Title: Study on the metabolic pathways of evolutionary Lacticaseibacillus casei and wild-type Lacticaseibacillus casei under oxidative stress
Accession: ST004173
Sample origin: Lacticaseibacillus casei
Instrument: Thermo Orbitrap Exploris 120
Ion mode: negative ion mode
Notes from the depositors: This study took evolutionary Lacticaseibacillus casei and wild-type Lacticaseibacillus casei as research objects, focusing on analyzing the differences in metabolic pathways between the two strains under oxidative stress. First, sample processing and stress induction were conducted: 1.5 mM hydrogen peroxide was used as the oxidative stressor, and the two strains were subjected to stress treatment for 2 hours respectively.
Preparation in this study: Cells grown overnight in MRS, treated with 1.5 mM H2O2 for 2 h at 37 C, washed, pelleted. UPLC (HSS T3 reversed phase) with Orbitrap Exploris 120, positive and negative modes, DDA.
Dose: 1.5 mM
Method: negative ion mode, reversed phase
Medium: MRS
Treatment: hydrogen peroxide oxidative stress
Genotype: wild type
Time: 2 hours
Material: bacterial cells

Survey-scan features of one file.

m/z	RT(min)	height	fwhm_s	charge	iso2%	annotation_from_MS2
683.3369	3.21	3.9e6	3	1	6
655.2584	3.21	8.9e6	2	1	9	C27H39N6O13-
845.3803	3.21	4.5e6	2	1	13
533.2367	3.22	7.1e6	2	1	5	C24H33N6O8-
438.1994	3.22	6.0e6	2	1	-	C19H28N5O7-
653.3266	3.23	6.8e6	5	1	7
462.1994	3.24	6.7e6	2	1	-	C21H28N5O7-
846.3644	3.25	4.3e6	3	1	13
468.2101	3.26	4.5e6	2	1	-	C20H30N5O8-
475.2233	3.26	3.8e6	2	1	-
558.2784	3.26	1.0e7	2	1	5	C24H40N5O10-
89.0244	3.27	2.9e7	10	-	-
772.3484	3.27	4.1e6	2	1	14
642.3107	3.27	1.0e7	2	1	7	C27H44N7O11-
640.2954	3.27	3.6e6	2	1	-
328.1514	3.27	1.6e7	2	1	2	C14H22N3O6-
672.3371	3.27	1.1e7	2	1	7	C32H46N7O9-
604.2474	3.27	9.4e6	2	1	6	C24H38N5O13-
576.2711	3.28	9.1e6	2	1	7
227.1037	3.29	1.6e7	2	1	-	C10H15N2O4-
703.3061	3.29	1.2e7	2	1	9
671.3374	3.29	5.6e6	2	-	-
872.4387	3.29	3.6e6	3	2	-
261.1245	3.29	3.5e6	2	1	-	C14H17N2O3-
610.3208	3.31	7.1e6	2	1	7	C27H44N7O9-
584.3050	3.31	5.7e6	2	1	7	C25H42N7O9-
453.1989	3.32	3.4e7	2	1	4
286.1773	3.33	1.5e7	2	1	2	C13H24N3O4-
583.2735	3.33	8.2e6	2	1	5	C25H39N6O10-
681.3582	3.34	1.0e7	2	1	-
505.1975	3.34	5.3e6	2	1	-	C20H33N4O9S-
527.2837	3.35	4.3e6	2	1	5	C23H39N6O8-
602.2835	3.35	1.1e7	3	1	7	C29H40N5O9-
583.3098	3.35	9.2e6	2	-	-	C26H43N6O9-
740.3957	3.36	1.1e7	2	1	8
523.2525	3.37	1.5e7	2	1	5	C23H35N6O8-
553.2995	3.37	5.6e6	2	1	-
610.3208	3.37	5.6e6	2	1	-	C27H44N7O9-
945.4329	3.38	4.8e6	2	1	17
794.3693	3.38	4.2e6	2	1	12
89.0244	3.39	2.8e7	4	-	-	C3H5O3-
456.2464	3.39	9.4e6	2	1	3	C20H34N5O7-
370.1619	3.39	6.1e6	2	1	-	C16H24N3O7-
499.2047	3.40	1.4e7	2	1	5
636.3005	3.40	3.5e6	2	1	5
89.0244	3.41	2.8e7	3	-	-	C3H5O3-
383.2298	3.41	2.4e7	2	1	3	C18H31N4O5-
626.3157	3.41	3.6e6	3	1	8	C27H44N7O10-
594.3259	3.42	7.4e6	2	1	7	C27H44N7O8-
713.8168	3.42	9.6e6	2	2	-
241.1194	3.42	9.3e6	3	1	-	C11H17N2O4-
261.0881	3.42	8.1e6	2	1	-
595.2736	3.42	4.2e6	2	1	8
453.1991	3.42	1.4e7	2	1	4	C20H29N4O8-
485.2254	3.42	5.7e6	2	1	-	C21H33N4O9-
612.3364	3.43	2.2e7	2	1	6	C27H46N7O9-
844.4070	3.43	4.8e6	3	2	-
275.1038	3.43	4.6e6	2	1	-	C14H15N2O4-
356.1462	3.44	8.7e6	3	1	-	C15H22N3O7-
89.0244	3.46	2.7e7	1	-	-	C3H5O3-
650.3887	3.46	2.3e7	2	1	7
89.0244	3.48	2.7e7	4	-	-	C3H5O3-
569.2944	3.48	5.9e6	2	1	10	C25H41N6O9-
298.1409	3.48	4.8e6	4	1	-	C13H20N3O5-
318.1097	3.48	3.7e6	2	1	-	C15H16N3O5-
537.3046	3.49	1.8e7	2	1	5	C25H41N6O7-
608.3418	3.49	5.6e6	2	1	7	C28H46N7O8-
241.1195	3.49	4.3e7	2	1	1	C11H17N2O4-
574.3362	3.49	1.2e7	3	1	6	C28H44N7O6-
466.2310	3.49	4.0e6	2	1	-	C21H32N5O7-
395.1937	3.51	1.3e7	2	1	3	C18H27N4O6-
682.3788	3.52	1.5e7	2	1	8	C31H52N7O10-
370.1621	3.52	9.0e6	2	1	3	C16H24N3O7-
630.2998	3.52	8.3e6	2	1	8	C27H44N5O12-
762.4165	3.52	4.7e6	2	1	11
633.3260	3.53	1.1e7	4	1	9	C30H45N6O9-
551.2840	3.54	4.0e6	2	1	6	C25H39N6O8-
330.2036	3.54	3.8e6	3	1	-	C15H28N3O5-
548.2368	3.54	3.7e6	2	1	6	C25H34N5O9-
753.3797	3.55	1.2e7	2	1	9	C33H53N8O12-
512.2729	3.55	9.4e6	2	1	5	C23H38N5O8-
165.0194	3.55	5.6e6	10	-	-
314.2087	3.56	4.0e6	3	1	-	C15H28N3O4-
489.2359	3.56	3.9e6	3	1	6	C24H33N4O7-
241.1194	3.56	1.2e8	2	1	1	C11H17N2O4-
89.0244	3.56	2.8e7	3	-	-	C3H5O3-
483.2463	3.56	1.4e7	2	1	3
300.1930	3.56	6.1e6	2	1	-	C14H26N3O4-
277.0962	3.57	4.2e6	2	1	34
158.0824	3.57	7.7e6	2	1	-	C7H12NO3-
425.2771	3.57	5.7e6	2	1	4	C21H37N4O5-
774.3322	3.57	4.8e6	2	1	10	C35H48N7O13-
666.3474	3.57	2.2e7	2	1	7	C30H48N7O10-
655.2375	3.59	7.1e6	3	1	9	C30H35N6O11-
191.0198	3.59	4.1e6	37	1	-	Citric acid, C6H8O7 [M-H]-
277.1559	3.60	3.8e6	2	1	-
730.3789	3.61	5.9e6	2	1	10	C35H52N7O10-
489.2722	3.61	1.3e7	2	1	5	C25H37N4O6-
338.1724	3.61	4.4e6	6	1	-	C16H24N3O5-
158.0824	3.64	3.0e7	2	1	1	C7H12NO3-
172.0980	3.64	5.5e6	2	1	-
551.3203	3.65	5.7e6	3	1	5
719.3715	3.66	4.0e6	2	1	8
275.1038	3.66	2.9e7	2	1	1
230.1035	3.66	4.4e6	2	1	-
89.0244	3.68	2.8e7	8	-	-	C3H5O3-
494.2621	3.68	2.5e7	2	1	5	C23H36N5O7-
487.3059	3.68	3.9e6	2	1	32
131.0714	3.69	1.1e8	2	1	1	C6H11O3-
132.0748	3.69	7.1e6	2	1	-
763.3976	3.69	5.6e6	2	1	11
172.0980	3.70	1.4e7	2	1	-
687.4203	3.70	3.6e6	2	1	10
340.1877	3.71	3.8e6	5	1	-	C16H26N3O5-
713.3734	3.71	3.7e6	2	1	22
749.3521	3.71	7.6e6	3	1	13	C38H49N6O10-
503.2878	3.71	4.7e6	2	1	6	C26H39N4O6-
807.4236	3.72	7.4e6	2	1	13
314.1147	3.72	4.9e6	2	1	3
89.0244	3.73	2.7e7	4	-	-	C3H5O3-
556.3143	3.73	9.2e6	3	1	7
756.3941	3.73	2.6e7	2	1	12
566.2832	3.73	3.8e6	3	1	8	C26H40N5O9-
851.4498	3.74	7.9e6	2	1	14
202.1085	3.74	1.4e7	3	1	-	C9H16NO4-
75.0087	3.75	3.7e6	3	-	-
634.3252	3.75	7.8e6	2	1	10	C34H44N5O7-
895.4761	3.76	6.5e6	2	1	13
494.2622	3.76	5.3e6	3	1	4	C23H36N5O7-
192.0666	3.77	4.9e7	2	1	1	C10H10NO3-
352.9080	3.77	5.1e6	2	1	86
939.5021	3.79	4.8e6	2	1	17
528.2828	3.79	3.8e7	2	1	6	C27H38N5O6-
819.4260	3.81	2.0e7	2	1	14
206.0823	3.82	1.1e7	2	1	-	N-acetylphenylalanine, C11H13NO3 [M-H]-
612.2888	3.83	1.1e7	2	1	7
165.0558	3.85	3.3e7	2	1	-	C9H9O3-
236.0929	3.85	9.9e6	2	1	1	N-lactoyl-phenylalanine, C12H15NO4 [M-H]-
289.9207	3.85	4.1e6	2	1	62
197.8080	3.88	1.6e7	18	-	-
195.8110	3.88	1.3e7	19	1	1
199.8051	3.88	7.6e6	18	-	-
580.2051	3.89	4.1e6	2	1	7	C28H30N5O9-
89.0244	3.89	2.5e7	8	-	-	C3H5O3-
887.4678	3.92	4.6e6	3	1	17
187.0977	3.98	8.6e6	2	1	-	C9H15O4-
89.0244	4.05	2.4e7	6	-	-	C3H5O3-
193.0507	4.09	6.0e6	2	1	-
87.0087	4.12	3.8e6	2	-	-	C3H3O3-
200.0929	4.13	4.4e6	3	1	-	C9H14NO4-
87.0087	4.16	3.7e6	2	-	-	C3H3O3-
253.0505	4.17	9.4e7	2	1	2
89.0244	4.17	2.4e7	5	-	-	C3H5O3-
87.0087	4.17	4.1e6	3	-	-	C3H3O3-
89.0244	4.18	2.2e7	4	-	-	C3H5O3-
201.1133	4.21	4.0e6	2	1	-	Sebacic acid, C10H18O4 [M-H]-
87.0088	4.24	3.6e6	6	-	-	C3H3O3-
89.0244	4.28	2.0e7	7	-	-
116.9286	4.28	3.5e6	5	-	-
116.9285	4.33	5.7e6	3	-	-
89.0244	4.37	1.9e7	4	-	-	C3H5O3-
243.0663	4.38	8.1e6	2	1	1
87.0087	4.38	3.5e6	7	-	-	C3H3O3-
134.8946	4.44	3.8e6	4	-	-
89.0244	4.45	1.9e7	4	1	-	C3H5O3-
269.0454	4.45	1.0e8	2	1	2	C15H9O5-
242.1762	4.45	5.8e6	2	1	-	C13H24NO3-
100.9336	4.47	7.8e6	7	-	-
116.9285	4.48	1.6e7	7	-	-
144.9235	4.48	3.9e6	3	-	-
329.2333	4.49	3.0e7	3	1	3
89.0244	4.50	1.8e7	5	-	-	C3H5O3-
144.9235	4.55	4.5e6	5	-	-
116.9285	4.56	1.9e7	5	-	-
116.9285	4.58	2.2e7	1	-	-
100.9336	4.58	1.2e7	7	-	-
89.0244	4.59	1.7e7	5	-	-
987.5173	4.59	5.8e6	3	1	19
941.5117	4.59	3.5e6	3	1	18
329.2335	4.67	4.4e6	4	1	3
89.0245	4.67	1.5e7	1	-	-
100.9336	4.75	2.0e7	11	-	-
453.2858	4.76	4.1e6	2	1	5
221.0819	4.77	1.8e7	3	1	1
116.9285	4.80	4.4e7	14	-	-
100.9336	4.80	2.2e7	3	-	-
144.9235	4.81	9.1e6	15	-	-
134.8947	4.83	4.0e6	16	-	-
311.1688	4.92	4.3e6	22	1	5
134.8947	4.94	4.9e6	10	-	-
313.2385	4.98	3.8e7	4	1	2	C18H33O4-
100.9336	5.00	2.6e7	12	-	-
293.1759	5.04	9.3e6	2	1	2	C17H25O4-
311.2229	5.07	1.1e7	3	1	2	C18H31O4-
216.8538	5.11	9.6e6	61	-	-
329.2335	5.11	4.6e6	4	1	3	C18H33O5-
227.1078	5.18	4.1e6	2	1	-	C15H15O2-
313.2384	5.25	4.0e7	5	1	2	C18H33O4-
101.9337	5.31	3.7e6	6	-	-
101.9337	5.33	3.9e6	2	-	-
